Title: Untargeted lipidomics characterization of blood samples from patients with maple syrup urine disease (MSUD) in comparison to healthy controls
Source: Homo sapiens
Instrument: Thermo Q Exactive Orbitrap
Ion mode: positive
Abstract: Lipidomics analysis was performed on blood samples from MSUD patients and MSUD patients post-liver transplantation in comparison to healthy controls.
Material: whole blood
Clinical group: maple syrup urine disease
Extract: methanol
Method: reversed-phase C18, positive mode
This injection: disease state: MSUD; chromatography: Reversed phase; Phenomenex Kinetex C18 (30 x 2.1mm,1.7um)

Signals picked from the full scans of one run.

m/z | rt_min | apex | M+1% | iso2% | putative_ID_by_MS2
822.597 | 2.81 | 4.4e5 | - | - | C47H85NO8P+
760.583 | 2.84 | 4.3e8 | 47 | 13 | C42H82NO8P [M+H]+
724.526 | 2.84 | 3.9e7 | 45 | 16 |
536.164 | 2.84 | 1.5e7 | 47 | 29 |
794.603 | 2.84 | 1.2e7 | 51 | - | PC O-38:5, C46H84NO7P [M+H]+
834.598 | 2.84 | 1.1e7 | 57 | - | C48H85NO8P+
757.620 | 2.84 | 8.5e6 | 46 | - | SM 38:2;O2, C43H85N2O6P [M+H]+
774.541 | 2.84 | 3.1e6 | 46 | - | C45H77NO7P+
818.636 | 2.84 | 1.3e6 | 40 | - |
798.539 | 2.84 | 1.1e6 | 45 | - |
754.537 | 2.84 | 1.0e6 | - | - | PE 37:4, C42H76NO8P [M+H]+
730.537 | 2.84 | 5.6e5 | - | - |
1452.091 | 2.84 | 2.7e5 | - | - |
810.599 | 2.86 | 9.0e7 | 53 | - | PC 38:4, C46H84NO8P [M+H]+
750.541 | 2.86 | 3.0e7 | 48 | - |
783.636 | 2.86 | 5.3e6 | 49 | - | SM 40:3;O2, C45H87N2O6P [M+H]+
700.526 | 2.86 | 3.1e6 | 41 | - | C39H75NO7P+
1478.112 | 2.86 | 2.9e6 | 81 | 39 |
734.621 | 2.86 | 2.3e6 | - | - |
692.521 | 2.86 | 2.0e6 | - | - | PE 32:0, C37H74NO8P [M+H]+
1335.849 | 2.86 | 8.5e5 | 77 | - |
780.588 | 2.86 | 7.5e5 | - | - |
786.599 | 2.88 | 2.7e8 | 50 | - | C44H85NO8P+
718.537 | 2.88 | 6.7e7 | 43 | 11 |
836.613 | 2.88 | 7.7e6 | 53 | - |
809.651 | 2.88 | 7.2e6 | - | - |
748.583 | 2.88 | 4.4e6 | 43 | - |
745.621 | 2.88 | 2.7e6 | - | - |
792.551 | 2.88 | 2.3e6 | 56 | - |
782.603 | 2.88 | 9.9e5 | - | - |
1470.079 | 2.88 | 7.3e5 | 45 | - |
868.652 | 2.88 | 3.5e5 | 63 | - |
768.552 | 2.90 | 5.1e7 | 48 | 14 |
744.552 | 2.90 | 3.6e7 | 46 | - |
720.588 | 2.90 | 1.8e7 | 43 | 10 | PC O-32:0, C40H82NO7P [M+H]+
774.599 | 2.90 | 1.5e7 | 46 | 12 |
744.588 | 2.90 | 1.3e7 | 48 | - |
794.567 | 2.90 | 6.0e6 | 44 | - | C45H81NO8P+
538.518 | 2.90 | 4.7e6 | - | - | Cer 34:1;O2, C34H67NO3 [M+H]+
738.541 | 2.90 | 4.4e6 | - | - | C42H77NO7P+
844.652 | 2.90 | 1.2e6 | 54 | - |
1486.081 | 2.90 | 8.5e5 | - | - |
812.612 | 2.92 | 4.2e7 | 51 | 14 |
746.604 | 2.92 | 3.2e7 | 45 | 11 |
732.553 | 2.92 | 2.5e6 | 46 | - | C40H79NO8P+
820.619 | 2.92 | 1.9e6 | 53 | - | PC O-40:6, C48H86NO7P [M+H]+
800.614 | 2.92 | 1.7e6 | 49 | - | C45H87NO8P+
764.557 | 2.92 | 1.2e6 | 53 | - | PC O-36:6, C44H78NO7P [M+H]+
429.372 | 2.92 | 9.7e5 | - | - | C29H49O2+
740.553 | 2.92 | 6.8e5 | - | - |
804.663 | 2.92 | 4.8e5 | - | - |
824.610 | 2.92 | 4.6e5 | - | - |
827.662 | 2.92 | 3.1e5 | - | - |
155.154 | 2.92 | 2.6e5 | - | - |
762.599 | 2.94 | 5.0e7 | 45 | 12 |
759.636 | 2.94 | 3.8e7 | 48 | 13 |
702.542 | 2.94 | 2.0e7 | 44 | 13 |
796.619 | 2.94 | 1.6e7 | 49 | 15 |
776.557 | 2.94 | 1.4e7 | 51 | - |
772.619 | 2.94 | 8.1e6 | 44 | - | PC O-36:2, C44H86NO7P [M+H]+
838.629 | 2.94 | 5.5e6 | 53 | - |
184.073 | 2.94 | 4.8e6 | 6 | - | C5H15NO4P+
1337.865 | 2.94 | 4.6e6 | 79 | - |
1311.849 | 2.94 | 2.9e6 | - | - |
822.634 | 2.94 | 2.8e6 | 49 | - | PC O-40:5, C48H88NO7P [M+H]+
1354.891 | 2.94 | 2.6e6 | - | - |
1329.879 | 2.94 | 1.2e6 | - | - |
264.268 | 2.94 | 8.3e5 | - | - |
185.057 | 2.94 | 7.2e5 | - | - |
1454.091 | 2.94 | 5.7e5 | - | - |
820.653 | 2.94 | 5.1e5 | - | - |
125.000 | 2.94 | 3.2e5 | - | - |
788.614 | 2.96 | 1.6e8 | 50 | 14 | PC 36:1, C44H86NO8P [M+H]+
752.557 | 2.96 | 9.6e7 | 48 | 16 |
785.651 | 2.96 | 5.5e7 | 51 | - | SM 40:2;O2, C45H89N2O6P [M+H]+
537.534 | 2.96 | 1.8e7 | 39 | - |
728.557 | 2.96 | 9.9e6 | 43 | - |
846.668 | 2.96 | 2.1e6 | 51 | - |
610.183 | 2.96 | 2.1e6 | - | - |
611.183 | 2.96 | 1.3e6 | 55 | - |
758.604 | 2.96 | 7.3e5 | - | - |
734.604 | 2.96 | 7.1e5 | 50 | - | PC O-33:0, C41H84NO7P [M+H]+
159.041 | 2.96 | 5.4e5 | - | - |
853.678 | 2.96 | 3.6e5 | 73 | - |
197.151 | 2.96 | 3.0e5 | - | - |
282.278 | 2.96 | 2.7e5 | - | - |
811.667 | 2.98 | 1.3e8 | 53 | - | SM 42:3;O2, C47H91N2O6P [M+H]+
746.568 | 2.98 | 3.5e7 | 47 | 12 |
778.572 | 2.98 | 2.0e7 | 51 | - | C45H80NO7P [M+H]+
814.630 | 2.98 | 8.8e6 | 48 | - | PC 38:2, C46H88NO8P [M+H]+
796.583 | 2.98 | 6.3e6 | 51 | 14 |
766.573 | 2.98 | 2.8e6 | 54 | - |
532.438 | 2.98 | 2.5e6 | 34 | - |
515.412 | 2.98 | 1.0e6 | - | - |
595.587 | 2.98 | 9.7e5 | - | - |
848.648 | 2.98 | 9.6e5 | 52 | - |
833.648 | 2.98 | 6.9e5 | - | - |
777.616 | 2.98 | 5.2e5 | - | - |
864.646 | 2.98 | 4.1e5 | - | - | PC 42:5, C50H90NO8P [M+H]+
799.667 | 3.00 | 3.2e7 | 51 | - |
